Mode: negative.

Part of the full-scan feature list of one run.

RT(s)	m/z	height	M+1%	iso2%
149	137.007	5.9e1	-	-
150	309.112	2.2e2	-	-
151	450.049	1.7e2	-	-
151	466.042	8.4e1	17	-
154	164.067	7.0e1	-	-
154	147.042	4.9e1	-	-
155	479.031	1.4e2	-	-
155	463.038	8.8e1	-	-
160	315.067	9.0e1	-	-
160	382.092	5.4e1	-	-
161	374.051	2.6e2	-	-
161	450.049	3.6e2	19	-
161	466.043	2.1e2	-	-
163	218.100	4.8e1	-	-
166	138.054	6.5e1	-	-
167	384.033	8.3e1	-	-
170	572.073	5.3e1	-	-
170	404.000	7.9e1	18	-
172	479.075	1.3e3	-	-
172	480.075	1.2e3	-	-
172	481.086	2.1e2	-	-
172	576.994	1.9e2	35	19
172	414.084	1.8e2	-	-
172	482.074	9.9e1	-	-
172	1010.082	6.1e1	-	-
173	353.090	4.8e1	-	-
176	432.092	6.2e1	-	-
178	484.967	1.9e2	-	-
178	727.180	1.9e2	26	-
178	811.051	5.1e1	-	-
178	137.007	5.0e1	-	-
179	387.049	1.2e3	-	-
179	388.048	9.6e2	18	-
179	456.981	4.7e1	-	-
179	827.035	4.4e1	-	-
179	259.012	4.3e1	-	-
188	421.043	4.8e2	-	-
188	436.031	6.1e2	16	17
188	422.037	4.9e2	-	-
189	508.088	3.1e2	22	14
189	383.101	5.3e1	-	-
189	418.071	1.0e2	-	-
189	137.008	4.6e1	-	-
190	324.133	2.2e2	-	-
190	377.048	6.4e1	-	-
193	286.059	1.9e2	-	-
193	429.977	8.9e1	-	-
193	153.016	7.4e1	-	-
193	384.979	6.8e1	-	-
193	152.010	5.7e1	-	-
194	203.078	6.0e1	-	-
194	137.013	7.7e1	-	-
196	137.009	4.6e1	-	-
197	388.064	1.2e2	-	-
200	137.006	4.6e1	-	-
203	985.196	8.0e2	44	39
203	1038.111	3.6e2	-	-
203	591.012	3.4e2	26	20
203	492.616	3.3e2	-	-
203	496.101	2.6e2	-	-
203	1040.106	1.3e2	65	-
203	1007.175	1.2e2	-	-
203	1534.218	1.1e2	-	-
203	1043.109	4.6e1	-	-
203	563.031	4.5e1	-	-
203	493.077	4.2e3	-	-
203	494.087	3.8e3	-	-
203	492.760	1.1e3	-	-
203	572.052	3.7e2	-	-
203	860.183	1.5e2	-	-
203	429.104	1.2e2	-	-
203	642.974	7.0e1	-	-
203	1136.059	4.6e1	-	-
204	940.147	8.5e2	43	-
204	993.054	2.7e2	-	-
204	943.147	9.6e1	-	-
204	430.103	7.9e1	-	-
204	290.980	7.5e1	-	-
204	996.063	5.8e1	60	-
204	480.048	4.7e1	-	-
204	448.040	2.4e3	-	-
204	388.065	4.4e2	-	-
204	815.141	3.2e2	43	24
204	895.099	2.6e2	-	-
204	479.037	2.5e2	-	-
204	447.678	2.0e2	-	-
204	527.003	1.7e2	-	-
204	463.043	1.1e2	-	-
204	896.091	9.5e1	60	-
204	1442.113	8.8e1	84	-
204	259.012	8.5e1	-	-
204	962.123	8.4e1	-	-
204	919.073	7.0e1	-	-
204	964.103	7.0e1	-	-
204	481.041	4.6e1	-	-
205	450.046	3.2e2	-	-
205	917.083	9.7e1	-	-
205	545.966	1.6e2	-	-
206	451.044	2.7e2	-	-
206	417.097	7.1e1	-	-
206	223.056	3.8e2	12	-
206	385.108	1.2e2	-	-
206	537.189	8.2e1	-	-
212	388.066	1.7e2	-	-
213	446.108	1.1e2	-	-
221	521.194	6.0e1	-	-
221	683.242	4.4e1	-	-
222	508.091	2.3e2	25	-
222	137.004	4.3e1	-	-
225	739.191	3.6e3	35	10
225	839.123	1.3e2	-	-
225	1133.287	1.0e2	50	-
225	792.105	7.0e1	-	-
225	802.186	5.7e1	-	-
225	857.130	4.8e1	-	-
225	775.169	4.7e1	-	-
226	400.065	8.8e1	-	-
226	137.008	4.2e1	-	-
228	435.059	6.9e2	-	-
228	532.971	1.1e2	-	-
228	450.048	7.8e2	17	19
228	436.052	6.2e2	18	-
228	365.145	5.0e1	-	-
229	422.046	1.5e3	-	-
229	423.055	3.6e2	-	-
229	424.049	1.9e2	-	-
230	551.164	1.3e2	34	-
230	265.070	7.4e1	-	-
230	396.166	6.0e1	-	-
230	205.043	9.1e2	-	-
230	386.109	8.7e2	22	-
230	824.133	3.8e2	55	-
230	530.026	3.8e2	53	-
230	247.056	3.3e2	14	-
230	871.144	1.6e2	-	-
230	206.052	1.3e2	-	-
230	1211.258	1.2e2	-	-
230	325.085	1.0e2	-	-
230	473.085	6.8e1	-	-
230	528.026	5.1e1	-	-
231	223.055	7.2e2	12	-
231	190.024	1.9e2	-	-
231	164.045	1.1e2	-	-
231	872.131	7.4e1	-	-
231	769.205	6.4e1	-	-
231	501.075	5.8e1	-	-
231	533.033	4.9e1	-	-
232	431.187	1.3e2	-	-
233	477.182	5.3e1	30	-
234	233.066	1.1e2	-	-
235	711.106	8.0e1	-	-
235	577.974	4.5e1	-	-
236	479.052	1.3e3	15	31
236	873.147	3.8e2	48	-
236	509.046	3.7e2	21	24
236	493.051	2.5e2	22	-
236	575.969	1.8e2	-	-
236	475.040	7.5e1	-	-
236	953.101	5.1e1	-	-
236	476.046	4.2e1	-	-
237	506.111	3.1e2	-	-
237	483.058	7.6e1	-	-
238	389.116	1.1e2	-	-
238	205.047	3.5e2	17	-
239	385.100	1.6e3	-	-
239	386.110	4.1e2	-	-
239	223.055	3.5e2	-	-
239	484.024	2.0e2	41	-
239	609.134	1.7e2	-	-
239	247.055	1.4e2	-	-
239	190.024	8.8e1	-	-
239	164.044	5.6e1	-	-
239	530.024	5.1e1	-	-
239	473.994	4.7e1	-	-
239	223.057	2.9e2	-	-
240	519.178	1.6e2	38	-
240	681.226	1.6e2	-	-
240	667.175	6.8e1	-	-
241	153.089	6.3e1	-	-
242	431.183	5.6e2	21	-
242	386.181	1.1e2	-	-
242	485.097	9.4e1	-	-
242	223.129	6.5e1	-	-
242	161.044	6.5e1	-	-
242	389.120	8.1e1	-	-
242	485.106	7.9e1	-	-
243	551.168	7.8e1	-	-
243	193.048	6.0e1	-	-
243	369.079	1.0e2	-	-
248	551.171	6.5e1	-	-
249	267.083	4.4e1	-	-
251	352.102	9.6e1	-	-
252	563.095	8.8e1	-	-
252	513.197	8.7e1	-	-
253	769.196	6.7e1	-	-
253	551.173	4.3e1	-	-
253	551.166	5.6e1	-	-
256	593.137	1.4e3	33	-
256	692.057	7.3e1	-	-
256	693.067	5.8e1	-	-
